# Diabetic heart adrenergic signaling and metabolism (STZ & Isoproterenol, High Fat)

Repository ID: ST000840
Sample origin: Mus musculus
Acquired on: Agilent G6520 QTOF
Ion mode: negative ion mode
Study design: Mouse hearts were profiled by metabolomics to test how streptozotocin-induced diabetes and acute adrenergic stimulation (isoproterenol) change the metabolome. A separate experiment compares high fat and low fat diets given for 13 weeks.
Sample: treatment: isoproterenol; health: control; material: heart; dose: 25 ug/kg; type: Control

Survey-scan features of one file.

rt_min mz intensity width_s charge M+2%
10.03 301.044 1.1e3 21 - -
10.03 152.926 1.0e3 40 - -
10.05 240.867 1.4e3 8 - -
10.05 190.990 1.1e3 24 - -
10.05 118.962 9.4e2 22 - -
10.05 791.525 8.1e2 16 - -
10.06 188.993 3.1e3 28 - -
10.06 628.518 1.8e3 79 - -
10.06 233.991 1.1e3 21 - -
10.06 190.993 1.1e3 11 - -
10.06 314.797 1.0e3 19 - -
10.08 113.027 3.5e3 25 - -
10.08 256.837 3.2e3 24 - -
10.08 114.012 2.5e3 28 - -
10.08 198.948 1.1e3 12 - -
10.08 844.510 1.1e3 16 - -
10.08 239.910 1.0e3 31 - -
10.08 314.792 9.0e2 13 - -
10.10 805.452 9.3e2 23 1 -
10.10 630.515 9.0e2 60 - -
10.11 325.091 3.1e3 29 - -
10.11 271.980 8.5e2 7 - -
10.13 250.820 2.0e3 34 - -
10.13 792.540 1.1e3 67 - -
10.13 269.964 9.2e2 17 - -
10.13 1159.951 8.3e2 132 - -
10.15 357.821 1.8e3 28 - -
10.15 252.818 1.0e3 25 - -
10.15 670.551 8.1e2 11 1 -
10.16 132.909 1.4e3 23 - -
10.16 248.823 1.4e3 22 - -
10.16 751.475 1.0e3 8 - -
10.16 359.820 9.9e2 29 - -
10.18 367.227 9.9e2 11 - -
10.20 214.029 3.1e3 14 - -
10.20 635.182 1.3e3 87 1 -
10.20 991.916 1.0e3 66 - -
10.20 413.782 8.5e2 14 - -
10.21 155.054 4.1e3 29 1 -
10.21 860.502 3.0e3 33 1 -
10.21 181.998 2.2e3 14 - -
10.21 110.064 1.7e3 31 - -
10.21 137.026 1.2e3 35 - -
10.21 258.903 1.0e3 12 - -
10.21 519.088 9.3e2 33 - -
10.24 360.107 1.7e3 10 1 -
10.24 355.825 1.3e3 29 - -
10.24 721.475 8.8e2 31 - -
10.26 750.480 2.1e3 22 - -
10.26 797.506 1.3e3 30 - -
10.26 847.460 1.2e3 42 - -
10.26 795.522 1.0e3 29 - -
10.26 96.915 9.2e2 30 - -
10.26 630.515 8.6e2 16 - -
10.28 765.505 1.9e3 21 - -
10.28 154.870 1.7e3 27 - -
10.28 325.014 1.2e3 16 - -
10.28 442.653 1.1e3 8 - -
10.28 249.023 1.1e3 9 - -
10.28 772.497 8.8e2 52 - -
10.29 150.876 4.0e3 28 - -
10.29 235.026 2.6e3 14 - -
10.29 136.883 1.8e3 36 - -
10.29 823.445 1.1e3 30 - -
10.29 776.505 8.8e2 14 - -
10.31 441.111 3.7e3 78 1 54
10.31 751.465 1.4e3 15 1 -
10.31 504.608 1.3e3 17 - -
10.31 271.990 1.2e3 11 - -
10.31 345.071 1.1e3 11 - -
10.31 885.504 1.0e3 35 - -
10.31 880.395 9.7e2 22 - -
10.31 562.567 9.7e2 18 - -
10.31 269.967 8.0e2 11 - -
10.33 700.450 2.9e3 22 - -
10.33 701.448 2.8e3 19 - -
10.33 928.485 2.7e3 27 1 30
10.33 834.490 2.2e3 36 - -
10.33 629.520 9.0e2 36 - -
10.33 415.778 8.1e2 24 - -
10.34 444.654 1.6e3 16 - -
10.34 959.940 1.5e3 163 - -
10.34 209.012 9.6e2 10 - -
10.34 681.496 8.6e2 18 - -
10.36 794.517 2.5e3 31 - -
10.36 421.206 2.2e3 36 - -
10.36 326.742 2.0e3 18 - -
10.36 984.442 1.4e3 23 1 -
10.36 1044.398 9.7e2 24 1 67
10.38 272.780 1.9e3 18 - -
10.38 215.022 1.8e3 21 - -
10.38 135.020 1.4e3 11 - -
10.38 500.612 1.3e3 15 - -
10.38 274.044 1.2e3 6 - -
10.38 336.077 1.2e3 4 - -
10.38 345.073 1.1e3 19 - -
10.38 318.093 9.5e2 11 - -
10.38 163.013 9.5e2 9 - -
10.38 198.943 8.7e2 9 - -
10.38 835.490 8.3e2 33 - -
10.38 257.909 8.0e2 10 - -
10.39 926.486 3.3e3 26 1 -
10.39 986.440 1.8e3 20 1 -
10.39 502.610 1.8e3 15 - -
10.39 878.394 1.8e3 25 1 -
10.39 328.739 1.8e3 15 - -
10.39 195.033 1.7e3 10 - -
10.39 232.911 1.1e3 11 - -
10.39 312.889 1.1e3 6 1 -
10.39 558.568 1.0e3 13 - -
10.39 384.698 1.0e3 12 - -
10.39 330.739 8.2e2 13 - -
10.41 232.105 3.0e3 9 - -
10.41 247.027 2.7e3 23 - -
10.41 258.907 2.5e3 13 - -
10.41 210.830 2.0e3 18 - -
10.41 208.921 1.6e3 13 - -
10.41 442.657 1.6e3 10 - -
10.41 702.450 1.6e3 18 - -
10.41 768.504 1.4e3 26 - -
10.41 560.566 1.2e3 14 - -
10.41 367.224 1.1e3 18 - -
10.41 446.652 1.1e3 21 - -
10.41 249.026 1.0e3 14 - -
10.41 395.081 1.0e3 14 - -
10.41 386.696 8.6e2 17 - -
10.41 673.439 8.1e2 21 - -
10.43 146.050 1.7e3 6 - -
10.43 628.516 1.6e3 7 - -
10.43 848.452 1.4e3 31 - -
10.43 208.832 1.3e3 21 - -
10.43 316.137 1.3e3 8 - -
10.43 703.474 1.1e3 14 - -
10.43 217.104 9.9e2 9 - -
10.43 796.514 9.8e2 27 - -
10.43 324.746 9.8e2 16 - -
10.44 304.081 2.5e3 9 - -
10.44 127.037 1.7e3 10 - -
10.44 254.022 1.1e3 6 - -
10.44 880.386 1.1e3 13 - -
10.44 253.034 1.0e3 8 - -
10.44 401.135 8.1e2 7 - -
10.46 872.522 1.9e3 34 - -
10.46 469.079 1.3e3 18 - -
10.46 274.035 9.3e2 6 - -
10.46 656.551 9.2e2 5 - -
10.46 271.985 9.1e2 11 - -
10.48 845.502 3.2e3 7 - -
10.48 270.962 2.5e3 6 - -
10.49 256.837 3.2e3 32 - -
10.49 844.514 1.6e3 44 - -
10.49 316.791 1.1e3 6 - -
10.51 258.833 3.1e3 22 - -
10.51 314.792 1.0e3 9 - -
10.51 260.831 9.8e2 28 - -
10.51 280.221 9.8e2 117 - -
10.51 420.756 8.7e2 19 - -
10.51 422.752 8.6e2 6 - -
10.53 180.916 3.5e3 50 - -
10.53 200.877 2.4e3 29 - -
10.53 176.972 1.9e3 9 - -
10.53 405.136 1.2e3 18 1 -
10.53 364.795 1.1e3 4 - -
10.53 180.992 9.1e2 8 - -
10.53 404.787 8.8e2 19 - -
10.53 296.828 8.3e2 23 - -
10.53 769.457 8.0e2 13 - -
10.54 240.868 2.0e3 37 - -
10.54 306.838 1.6e3 35 - -
10.54 162.949 1.6e3 36 - -
10.54 503.152 1.3e3 22 - -
10.54 167.029 1.2e3 12 - -
10.54 765.495 9.7e2 8 - -
10.54 204.957 9.2e2 13 - -
10.54 156.946 8.3e2 9 - -
10.54 829.461 8.1e2 16 - -
10.56 286.876 3.0e3 27 - -
10.56 228.919 2.9e3 33 - -
10.56 304.842 2.4e3 40 - -
10.56 164.966 1.3e3 17 - -
10.56 412.797 1.1e3 7 - -
10.58 344.833 1.4e3 34 - -
10.58 400.849 1.3e3 11 - -
10.58 392.836 1.1e3 11 - -
10.58 334.879 1.1e3 29 - -
10.58 458.806 1.0e3 23 - -
10.59 352.845 2.2e3 30 - -
10.59 248.881 1.7e3 40 - -
10.59 410.804 1.1e3 13 - -
10.59 364.799 8.2e2 11 - -
10.59 785.458 8.1e2 14 - -
10.61 150.988 3.1e3 14 - -
10.61 216.959 3.0e3 15 - -
10.61 238.871 2.8e3 45 - -
10.61 236.012 1.3e3 18 - -
10.61 274.913 8.3e2 5 - -
10.63 198.881 3.5e3 38 - -
10.63 129.009 3.2e3 15 - -
10.63 202.035 2.0e3 4 - -
10.63 143.042 1.8e3 15 - -
10.63 190.982 1.6e3 16 - -
10.63 206.982 1.3e3 13 - -
10.63 214.943 1.0e3 17 - -
10.63 405.130 8.6e2 7 - -
10.63 407.256 8.1e2 10 - -
10.64 87.002 4.1e3 14 - -
10.64 208.948 1.5e3 15 - -
10.64 248.959 1.1e3 46 - -
10.64 364.794 8.9e2 28 - -
10.64 848.559 8.7e2 15 - -
10.64 306.986 8.6e2 8 - -
10.64 875.491 8.2e2 11 - -
10.66 168.954 1.8e3 15 - -
10.66 172.010 1.8e3 10 - -
10.66 72.987 8.2e2 13 - -
10.66 313.033 8.2e2 6 - -
10.68 293.019 3.2e3 10 - -
10.68 271.990 1.5e3 10 - -
10.68 182.912 1.2e3 40 - -
10.68 144.959 1.1e3 13 - -
10.68 362.800 1.0e3 18 - -
10.68 256.948 9.5e2 12 - -
10.68 280.965 8.9e2 13 - -
10.69 130.042 1.3e3 8 - -
10.69 244.988 1.2e3 12 - -
10.69 874.488 1.1e3 13 - -
10.69 166.942 9.9e2 14 - -
10.71 125.008 9.1e2 12 - -
10.71 233.028 8.4e2 9 - -
10.73 215.040 1.6e3 9 - -
10.73 232.987 1.3e3 16 - -
10.73 746.487 1.3e3 13 - -
10.73 167.023 1.0e3 6 - -
10.73 135.036 9.4e2 11 - -
10.73 847.459 9.0e2 14 - -
10.74 278.058 1.1e3 6 - -
10.76 279.053 3.7e3 6 - -
10.76 137.027 1.6e3 8 - -
10.76 195.033 1.4e3 13 - -
10.78 846.461 2.4e3 77 - -
10.78 217.039 1.7e3 8 - -
10.78 792.542 1.2e3 44 - -
10.78 845.504 1.1e3 40 - -
10.78 392.841 8.5e2 10 - -
10.81 116.959 2.8e3 112 - -
10.81 287.044 1.9e3 9 - -
10.81 136.882 1.2e3 70 - -
10.81 883.492 8.6e2 12 1 -
10.83 383.098 2.2e3 16 - -
10.83 174.006 2.1e3 9 - -
10.83 441.108 1.6e3 7 - -
10.83 180.995 1.2e3 13 - -
10.83 167.033 1.1e3 22 - -
10.83 443.109 9.9e2 22 - -
10.83 256.222 9.2e2 117 - -
10.83 346.831 8.2e2 23 - -
10.84 258.834 1.8e3 29 - -
10.84 832.536 8.8e2 28 - -
10.86 362.800 9.7e2 13 - -
10.86 810.472 8.9e2 65 - -
10.88 302.120 2.5e3 10 1 -
10.88 878.550 1.7e3 10 1 -
10.88 134.037 1.3e3 26 - -
10.88 302.041 1.2e3 15 - -
10.88 126.002 9.7e2 14 - -
10.89 405.138 1.5e3 71 - -
10.89 421.207 1.4e3 25 - -
10.89 765.492 1.3e3 13 - -
10.89 847.466 1.2e3 17 - -
10.89 878.560 1.1e3 15 1 -
10.89 198.945 9.7e2 10 - -
10.92 160.050 1.7e3 13 - -
10.92 164.968 1.4e3 48 - -
10.94 160.052 1.6e3 13 - -
10.94 769.460 9.3e2 23 - -
10.96 844.499 1.3e3 9 - -
10.96 315.107 1.0e3 6 - -
10.96 320.010 8.8e2 11 - -
10.96 168.065 8.5e2 14 - -
10.97 316.105 2.6e3 12 - -
10.97 444.182 2.2e3 8 - -
10.97 298.029 2.0e3 9 - -
10.97 821.441 1.2e3 78 - -
10.97 829.472 1.1e3 60 - -
10.97 198.950 1.0e3 12 - -
10.97 243.091 8.7e2 10 - -
10.99 226.077 4.1e3 9 1 -
10.99 321.065 3.8e3 12 - -
10.99 256.063 2.2e3 13 - -
10.99 548.156 1.5e3 12 - -
10.99 300.023 1.4e3 8 - -
10.99 225.079 1.3e3 11 - -
10.99 451.159 1.2e3 12 - -
10.99 373.110 9.8e2 11 - -
11.01 244.087 3.8e3 11 - -
11.01 549.152 3.5e3 9 1 -
11.01 437.181 3.1e3 7 - -
11.01 300.091 2.3e3 9 - -
11.01 558.342 1.5e3 12 1 -
11.01 304.052 1.5e3 12 - -
11.01 334.007 1.2e3 9 - -
11.01 336.001 9.6e2 10 - -
11.01 327.216 8.6e2 72 - -
11.01 632.226 8.4e2 9 - -
11.02 278.045 2.1e3 13 - -
11.02 400.035 1.5e3 16 - -
11.02 262.054 1.2e3 12 - -
11.02 795.522 9.7e2 30 - -
11.02 974.573 9.1e2 26 1 -
11.04 832.535 1.0e3 9 - -
11.04 821.538 8.0e2 21 - -
11.06 864.542 1.5e3 79 - -
11.06 217.107 1.1e3 6 - -
11.07 784.458 1.6e3 51 - -
11.07 116.027 1.1e3 16 - -
11.07 297.058 1.0e3 22 - -
11.07 832.521 9.5e2 20 - -
11.09 239.101 4.0e3 17 - -
11.09 233.032 8.6e2 7 - -
11.16 628.518 1.1e3 48 1 -
11.16 111.009 9.4e2 10 - -
11.16 519.091 8.2e2 9 - -
11.17 207.963 1.5e3 10 - -
11.17 180.997 1.0e3 11 - -
11.17 156.945 8.2e2 13 - -
11.19 185.982 2.2e3 11 - -
11.19 820.536 1.6e3 94 1 -
11.19 833.497 8.7e2 33 - -
11.19 795.515 8.0e2 6 - -
11.22 635.183 1.4e3 118 - -
11.22 896.562 1.2e3 101 - -
11.24 288.105 2.3e3 15 - -
11.24 844.512 1.4e3 44 - -
11.29 774.504 2.5e3 67 - -
11.29 134.886 2.4e3 96 - -
11.29 819.557 1.6e3 144 - -
11.32 832.532 1.1e3 23 - -
11.32 859.500 1.1e3 44 - -
11.34 775.507 9.3e2 70 - -
11.34 865.544 8.0e2 65 - -
11.36 872.509 1.2e3 93 - -
11.37 451.071 2.2e3 45 - -
11.37 233.043 9.8e2 7 - -
11.37 470.084 9.5e2 25 - -
11.41 519.086 1.2e3 7 - -
11.42 468.086 1.3e3 31 - -
11.42 793.547 8.3e2 65 - -
11.44 233.045 1.5e3 4 - -
11.44 872.519 1.3e3 6 - -
11.44 198.946 8.9e2 7 - -
11.46 231.050 3.1e3 23 - -
11.46 178.048 1.3e3 26 - -
11.46 847.460 1.2e3 16 - -
11.47 195.074 2.4e3 23 - -
11.47 146.036 1.4e3 14 - -
11.47 253.032 8.7e2 9 - -
11.49 790.501 3.3e3 244 - -
11.49 792.544 1.5e3 147 - -
11.49 421.207 1.3e3 30 - -
11.51 154.936 1.7e3 70 - -
11.52 103.033 2.7e3 11 - -
11.60 147.056 4.3e3 12 - -
11.60 765.500 1.3e3 98 - -
11.60 519.089 1.1e3 54 - -
11.62 699.453 8.8e2 50 - -
11.62 806.464 8.5e2 18 - -
11.62 199.792 8.2e2 54 - -
11.64 247.029 1.7e3 25 - -
11.64 174.094 1.3e3 15 - -
11.64 749.490 9.0e2 13 - -
11.65 204.076 1.4e3 21 - -
11.65 325.013 9.0e2 16 - -
11.67 187.061 3.5e3 10 1 -
11.67 818.550 3.0e3 245 - -
11.67 197.796 1.7e3 41 - -
11.67 768.503 8.7e2 65 - -
11.69 794.523 1.7e3 154 - -
11.69 807.960 1.4e3 122 - -
11.70 211.053 1.3e3 8 - -
11.70 230.135 1.1e3 20 - -
11.70 832.506 9.2e2 13 1 -
11.72 274.042 8.7e2 15 - -
11.74 189.077 1.8e3 27 - -
11.74 195.799 1.3e3 38 - -
11.75 262.857 1.2e3 22 - -
11.77 249.023 8.9e2 19 - -
11.80 391.052 8.9e2 19 - -
11.82 196.890 8.5e2 13 - -
11.84 283.043 1.5e3 17 - -
11.84 214.856 1.0e3 8 - -
11.85 844.518 1.2e3 36 - -
11.87 188.967 1.2e3 17 - -
11.87 110.064 1.2e3 21 - -
11.87 180.931 9.5e2 9 - -
11.87 181.098 9.1e2 16 - -
11.87 208.973 8.6e2 12 - -
11.89 172.995 2.2e3 12 - -
11.90 263.036 9.5e2 10 - -
11.92 195.797 1.1e3 13 - -
11.92 864.537 1.0e3 34 - -
